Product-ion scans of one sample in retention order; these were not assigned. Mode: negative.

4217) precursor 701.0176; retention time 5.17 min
# +++, over 25%
141.0178	142.0224	223.0222	224.0200	305.0260	306.0256
# ++, 5 to 25%
291.0112	307.0294	373.0092	387.0195	388.0291
# +, up to 5%
209.0076	469.0226

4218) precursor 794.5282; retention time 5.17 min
# +++, over 25%
141.0178	223.0159	305.0260	306.0330	373.0092	387.0195	388.0291	548.9680	630.9554
# ++, 5 to 25%
126.9948	290.9992

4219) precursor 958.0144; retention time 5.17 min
# +++, over 25%
712.0099	712.9663	713.0038	794.0559	794.9629
# ++, 5 to 25%
630.0064	630.9378	793.9926	875.9775	876.9468

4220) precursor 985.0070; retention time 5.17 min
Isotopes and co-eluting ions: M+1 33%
# +++, over 25%
574.9882	656.9913	738.9978	821.0035
# ++, 5 to 25%
410.9893	492.9903	903.0069
# +, up to 5%
739.9989

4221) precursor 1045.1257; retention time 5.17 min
# +++, over 25%
387.0305	469.0256	551.0408	552.0275	553.0382	633.0502	634.0334	635.0457	715.0389	716.0387	717.0467	799.0448
# ++, 5 to 25%
305.0211	388.0291	389.0317	470.0365	471.0271	574.9950	656.9949	739.0016	739.0207	797.0402	798.0363	820.9955	879.0494	881.0461
# +, up to 5%
141.0195	410.9979

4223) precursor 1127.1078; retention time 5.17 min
# +++, over 25%
633.0325	635.0351	717.0430	797.0363	798.0322	799.0408	881.0461	963.0536
# ++, 5 to 25%
305.0211	387.0195	469.0287	470.0273	471.0301	551.0375	552.0440	553.0382	634.0441	656.9913	715.0426	716.0236	739.0016	797.0005	820.9995	879.0202	880.0370	903.0027	961.0531	1045.0636

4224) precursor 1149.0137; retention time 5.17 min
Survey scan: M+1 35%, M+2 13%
# +++, over 25%
820.9995	903.0069	985.0019	1067.0085
# ++, 5 to 25%
656.9805	738.9978	903.9825	985.9988
# +, up to 5%
799.0369	821.9983

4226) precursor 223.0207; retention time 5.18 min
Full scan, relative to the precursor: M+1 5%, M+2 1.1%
# +++, over 25%
59.0190

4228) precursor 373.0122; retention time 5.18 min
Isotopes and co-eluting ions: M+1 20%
# +++, over 25%
59.0147	141.0161
# +, up to 5%
126.9996

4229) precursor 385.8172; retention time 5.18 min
# +++, over 25%
59.0136	141.0161

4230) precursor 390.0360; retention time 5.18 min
# +++, over 25%
59.0147	141.0178	142.0207	143.0188	144.0238
# ++, 5 to 25%
60.0174	61.0198	61.9928	62.0205	143.9901

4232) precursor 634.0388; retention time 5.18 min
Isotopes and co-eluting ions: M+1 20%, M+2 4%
# +++, over 25%
141.0161	142.0207	223.0201	305.0211	306.0256
# ++, 5 to 25%
224.0242	387.0195	388.0291
# +, up to 5%
59.0136

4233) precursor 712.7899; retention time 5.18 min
# +++, over 25%
141.0161	142.0207	223.0201	224.0242	305.0186	306.0256
# ++, 5 to 25%
387.0277	388.0291

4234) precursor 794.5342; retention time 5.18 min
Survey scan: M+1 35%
# +++, over 25%
141.0178	223.0264	224.0200	305.0211	306.0256	384.9159	385.0042	387.0388	388.0319	548.9417	548.9615	630.9449	630.9766

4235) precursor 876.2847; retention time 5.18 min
# +++, over 25%
548.0170	630.9520	630.9731	712.9476	712.9663	794.9669
# ++, 5 to 25%
305.0162	387.0084	410.9808	466.9495	548.9483	548.9845	630.0064	712.9926	794.9946

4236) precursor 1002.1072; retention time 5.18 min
# +++, over 25%
305.0236	387.0222	469.0287	551.0276	633.0325	715.0351	797.0363	879.0286	961.0488
# ++, 5 to 25%
141.0195	223.0159	388.0291	470.0243	552.0275	634.0370	716.0387	798.0283	880.0453	962.0422
# +, up to 5%
306.0256

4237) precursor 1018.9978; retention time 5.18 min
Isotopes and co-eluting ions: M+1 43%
# +++, over 25%
305.0211	387.0222	469.0378	551.0408	633.0432	715.0088	794.9747
# ++, 5 to 25%
141.0178	223.0201	388.0236	470.0212	526.9671	526.9897	552.0176	608.9847	690.9945	712.9513	712.9738	773.0020	773.0137	794.9391	797.0323	854.9702	876.9551	879.0202	958.9547	958.9895	961.0575

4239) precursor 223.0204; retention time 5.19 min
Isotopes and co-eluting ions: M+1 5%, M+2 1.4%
# +++, over 25%
59.0190

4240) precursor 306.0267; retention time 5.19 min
# +++, over 25%
59.0136
# ++, 5 to 25%
60.0174	141.0145	142.0208

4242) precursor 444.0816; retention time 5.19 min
# +++, over 25%
116.0707	116.9701	141.0162	198.0732
# ++, 5 to 25%
59.0158	142.0241	181.0056	223.0118

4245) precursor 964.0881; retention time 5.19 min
# +++, over 25%
305.0237	328.9814	387.0251	410.9924	469.0228	470.0275	471.0303	472.0311	492.9780	551.0311	552.0310	553.0285	554.0302	574.9986	634.0372	635.0354	636.0308	656.9915	718.0519
# ++, 5 to 25%
141.0179	223.0222	306.0307	328.9636	388.0237	389.0236	575.0289	633.0292	800.0702

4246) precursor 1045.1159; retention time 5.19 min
# +++, over 25%
551.0344	552.0277	553.0285	633.0328	634.0266	635.0425	715.0241	716.0352	717.0395	799.0451
# ++, 5 to 25%
305.0212	387.0251	388.0265	389.0374	469.0288	470.0275	471.0364	718.0444	797.0286	798.0326	881.0464	963.0496
# +, up to 5%
306.0307	554.0368	636.0308	879.0372	880.0540

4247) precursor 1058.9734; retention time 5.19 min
# +++, over 25%
305.0212	387.0251	469.0228	469.0380	551.0212	552.0277	553.0153	633.0328	634.0337	635.0354	715.0391	716.0464	717.0244	730.9869	797.0247
# ++, 5 to 25%
141.0212	388.0154	389.0097	389.0374	470.0275	635.0602	649.0131	798.0286	799.0173	799.0649	812.9793	879.0372	895.0319

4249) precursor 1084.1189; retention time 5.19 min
# +++, over 25%
305.0188	387.0279	469.0288	551.0311	633.0257	715.0354	797.0286	879.0414	961.0448	1043.0481
# ++, 5 to 25%
141.0179	223.0202	470.0245	552.0409	634.0195	716.0427	738.9905	798.0366	798.0604	820.9999	880.0332	902.9946	962.0426	1044.0377
# +, up to 5%
388.0292	656.9915

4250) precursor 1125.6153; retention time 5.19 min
# +++, over 25%
305.0188	387.0224	469.0258	551.0278	633.0328	634.0337	715.0429	716.0427	797.0485	798.0445	879.0414	880.0415	962.0513
# ++, 5 to 25%
141.0162	223.0202	388.0292	470.0336	552.0376	961.0361	1043.0345	1044.0604
# +, up to 5%
306.0282	635.0389

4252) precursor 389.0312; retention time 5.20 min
# +++, over 25%
59.0169	141.0229	143.0239
# ++, 5 to 25%
60.0196	61.0220	142.0208

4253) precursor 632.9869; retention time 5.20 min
# +++, over 25%
141.0195	223.0181	305.0237
# ++, 5 to 25%
387.0251

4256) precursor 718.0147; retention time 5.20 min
# +++, over 25%
141.0195	223.0181	305.0212	387.0224
# ++, 5 to 25%
306.0233	307.0319	469.0258
# +, up to 5%
224.0222	388.0209	389.0319	390.0358

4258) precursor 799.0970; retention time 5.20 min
# +++, over 25%
305.0237	387.0224	389.0291	469.0288
# ++, 5 to 25%
141.0179	223.0181	306.0258	307.0245	388.0292	470.0336	471.0303	551.0278	553.0417

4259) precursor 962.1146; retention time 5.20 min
# +++, over 25%
305.0237	387.0224	388.0265	469.0228	470.0306	551.0245	552.0343	633.0292	634.0337	716.0389
# ++, 5 to 25%
141.0162	223.0202	306.0282	389.0236	471.0273	635.0354	715.0354	798.0445
# +, up to 5%
307.0196	553.0285	717.0395	797.0405	799.0411

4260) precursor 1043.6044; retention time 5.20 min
# +++, over 25%
305.0212	387.0251	469.0288	551.0278	552.0277	633.0328	634.0337	715.0354	716.0314	797.0366	798.0366
# ++, 5 to 25%
141.0145	223.0202	306.0233	388.0209	470.0306	879.0414	880.0415	961.0405	962.0557

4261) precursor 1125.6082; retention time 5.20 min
# +++, over 25%
387.0196	469.0228	551.0245	552.0277	633.0292	634.0337	715.0316	716.0389	797.0286	798.0405	879.0331	880.0415	962.0469
# ++, 5 to 25%
141.0179	223.0202	305.0188	306.0258	388.0237	470.0306	961.0405	1043.0663	1044.0468

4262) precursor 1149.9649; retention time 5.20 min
# +++, over 25%
469.0258	551.0311	633.0257	716.0427	739.9954	798.0366	820.9999	821.9946	903.9998	984.9846	986.0124	1067.9961
# ++, 5 to 25%
141.0212	305.0188	387.0251	552.0310	634.0266	656.9879	657.9752	715.0354	738.9905	797.0366	822.9980	879.0497	880.0415	903.0157	962.0426	986.9833

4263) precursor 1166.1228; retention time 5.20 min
# +++, over 25%
305.0188	387.0279	469.0228	551.0278	633.0363	715.0316	797.0326	879.0539	961.0361	1043.0345	1125.0548
# ++, 5 to 25%
141.0195	223.0181	470.0306	552.0178	634.0337	716.0239	798.0524	880.0374	881.0381	962.0469	985.9948	986.0345	1044.0331	1126.0354
# +, up to 5%
388.0348	389.0263	821.9987

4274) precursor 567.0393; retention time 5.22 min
# +++, over 25%
141.0159	142.0222
# ++, 5 to 25%
59.0125	223.0176	305.0157
# +, up to 5%
224.0239

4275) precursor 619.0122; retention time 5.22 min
# +++, over 25%
127.0025	141.0176	223.0260	291.0012
# ++, 5 to 25%
128.0005	142.0172	209.0012	305.0157	373.0060
# +, up to 5%
210.0018	387.0078	387.0272

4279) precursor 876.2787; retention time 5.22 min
# +++, over 25%
328.9885	410.9774	492.9834	574.9908	657.0012
# ++, 5 to 25%
141.0159	246.9842	409.6965	411.9892	493.9822	630.9687	712.9465	739.0005
# +, up to 5%
305.0133	387.0355	469.0371	548.9574	657.9919	712.0239	712.9878

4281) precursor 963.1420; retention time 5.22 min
# +++, over 25%
305.0207	387.0244	469.0249	471.0294	551.0302	553.0308	633.0387	635.0448	715.0378
# ++, 5 to 25%
141.0159	223.0218	307.0215	388.0285	389.0284	470.0297	552.0234	634.0325	716.0489	717.0381	797.0430	799.0516
# +, up to 5%
306.0326	554.0358

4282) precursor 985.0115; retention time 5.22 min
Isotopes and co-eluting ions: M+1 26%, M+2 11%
# +++, over 25%
656.9940	738.9929	821.0024
# ++, 5 to 25%
410.9859	492.9896	574.9941	903.0056
# +, up to 5%
469.0371	633.0352	635.0413	739.9940

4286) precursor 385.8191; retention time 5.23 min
# +++, over 25%
59.0135	141.0175

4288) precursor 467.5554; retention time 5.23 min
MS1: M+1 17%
# +++, over 25%
141.0192	246.9775
# ++, 5 to 25%
59.0103	140.5857

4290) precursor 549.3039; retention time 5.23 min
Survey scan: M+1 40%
# +++, over 25%
141.0175	142.0205
# ++, 5 to 25%
223.0176
# +, up to 5%
59.0135

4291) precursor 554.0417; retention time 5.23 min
# +++, over 25%
141.0175	142.0171	143.0219
# ++, 5 to 25%
61.9916	144.0252	223.0176	224.0196	225.0239	226.0284	306.0177	307.0239
# +, up to 5%
59.0157	143.9915	305.0181	308.0317

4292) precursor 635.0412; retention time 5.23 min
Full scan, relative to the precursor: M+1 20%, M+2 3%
# +++, over 25%
141.0175	143.0219	223.0197	225.0218	305.0230	307.0239
# ++, 5 to 25%
142.0205	224.0217	306.0251	328.9781	387.0215	389.0227
# +, up to 5%
59.0124	388.0284	410.9886

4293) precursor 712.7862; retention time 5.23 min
# +++, over 25%
141.0209	143.0202	223.0176	305.0156	306.0177	307.0263
# ++, 5 to 25%
142.0221	224.0238	225.0218	387.0187	388.0173	389.0171
# +, up to 5%
304.0789	328.9858	388.0450	410.9829	471.0323

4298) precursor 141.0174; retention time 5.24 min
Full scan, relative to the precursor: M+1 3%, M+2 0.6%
# +++, over 25%
59.0178

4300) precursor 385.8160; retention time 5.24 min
# +++, over 25%
59.0135	141.0142

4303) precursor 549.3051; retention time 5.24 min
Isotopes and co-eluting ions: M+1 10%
# +++, over 25%
141.0175	223.0197
# ++, 5 to 25%
263.0051	305.0205	345.0031	387.0298

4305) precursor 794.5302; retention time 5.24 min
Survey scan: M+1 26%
# +++, over 25%
141.0209	223.0197	305.0107
# ++, 5 to 25%
384.9097	387.0187	548.9473	548.9703	630.9473	630.9649	712.9612

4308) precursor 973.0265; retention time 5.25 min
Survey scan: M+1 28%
# +++, over 25%
141.0192	305.0230	387.0243	410.9943	469.0247	492.9832	551.0266	574.9939	633.0137	656.9865	738.9850	820.9940	903.0052
# ++, 5 to 25%
223.0197	246.9687	306.0275	328.9858	388.0173	470.0204	552.0298	552.0562	575.0209	633.0632	658.0097	715.0112	740.0052	821.9887	904.0231

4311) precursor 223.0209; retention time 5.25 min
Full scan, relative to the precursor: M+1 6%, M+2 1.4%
# +++, over 25%
59.0190

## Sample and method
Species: Homo sapiens
MS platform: ABI Sciex 6600 TripleTOF
Preparation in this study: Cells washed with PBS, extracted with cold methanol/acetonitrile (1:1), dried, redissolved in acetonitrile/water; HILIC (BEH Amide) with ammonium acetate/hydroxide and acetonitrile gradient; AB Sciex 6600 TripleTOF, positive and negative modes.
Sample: strain: PLC/PRF/5 (PLC) hepatocellular carcinoma cell line; material: Cultured cells; genotype: wild type; chromatography: HILIC; ACQUITY UPLC BEH Amide (100 x 2.1mm,1.7um)
Title: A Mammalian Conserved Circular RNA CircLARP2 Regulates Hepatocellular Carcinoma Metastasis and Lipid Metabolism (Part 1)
